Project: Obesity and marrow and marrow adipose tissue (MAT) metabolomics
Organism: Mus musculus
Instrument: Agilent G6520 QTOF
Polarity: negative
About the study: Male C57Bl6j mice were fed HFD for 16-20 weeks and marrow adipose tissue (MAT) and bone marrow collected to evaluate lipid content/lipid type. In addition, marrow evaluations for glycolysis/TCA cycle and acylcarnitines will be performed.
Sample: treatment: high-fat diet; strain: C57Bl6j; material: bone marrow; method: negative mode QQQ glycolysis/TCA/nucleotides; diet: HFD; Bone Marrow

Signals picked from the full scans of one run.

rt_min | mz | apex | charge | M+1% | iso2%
19.22 | 472.821 | 2.2e3 | - | - | -
19.26 | 372.840 | 2.1e3 | - | - | -
19.26 | 332.880 | 1.7e3 | - | - | -
19.27 | 708.699 | 1.4e3 | - | - | -
19.29 | 466.813 | 4.9e3 | - | - | -
19.29 | 570.799 | 2.7e3 | - | - | -
19.29 | 588.745 | 1.9e3 | - | - | -
19.29 | 291.032 | 1.8e3 | - | - | -
19.29 | 564.790 | 1.6e3 | - | - | -
19.32 | 316.881 | 1.5e3 | - | - | -
19.34 | 354.858 | 1.3e3 | - | - | -
19.36 | 214.892 | 5.8e3 | - | - | -
19.36 | 252.925 | 3.5e3 | 1 | 14 | -
19.36 | 548.816 | 1.3e3 | - | - | -
19.37 | 296.878 | 4.8e3 | - | - | -
19.39 | 156.933 | 2.9e3 | - | - | -
19.41 | 356.859 | 2.4e3 | - | - | -
19.41 | 376.838 | 1.6e3 | - | - | -
19.42 | 452.807 | 6.0e3 | - | - | -
19.42 | 372.845 | 1.8e3 | - | - | -
19.44 | 474.809 | 2.2e3 | - | - | -
19.44 | 416.843 | 1.4e3 | - | - | -
19.44 | 576.768 | 1.3e3 | - | - | -
19.45 | 592.749 | 1.3e3 | - | - | -
19.45 | 175.947 | 1.3e3 | - | - | -
19.47 | 560.878 | 1.9e3 | - | - | -
19.47 | 556.786 | 1.5e3 | - | - | -
19.47 | 249.976 | 1.4e3 | - | - | -
19.47 | 346.872 | 1.3e3 | - | - | -
19.49 | 428.857 | 3.1e3 | - | - | -
19.49 | 454.825 | 2.1e3 | - | - | -
19.49 | 372.842 | 2.0e3 | - | - | -
19.49 | 592.742 | 1.4e3 | 1 | 21 | -
19.50 | 572.764 | 3.2e3 | - | - | -
19.50 | 312.884 | 3.0e3 | - | - | -
19.50 | 394.848 | 2.9e3 | - | - | -
19.50 | 374.847 | 2.8e3 | - | - | -
19.52 | 436.828 | 5.5e3 | - | - | -
19.52 | 336.887 | 4.9e3 | - | - | -
19.52 | 316.877 | 1.8e3 | - | - | -
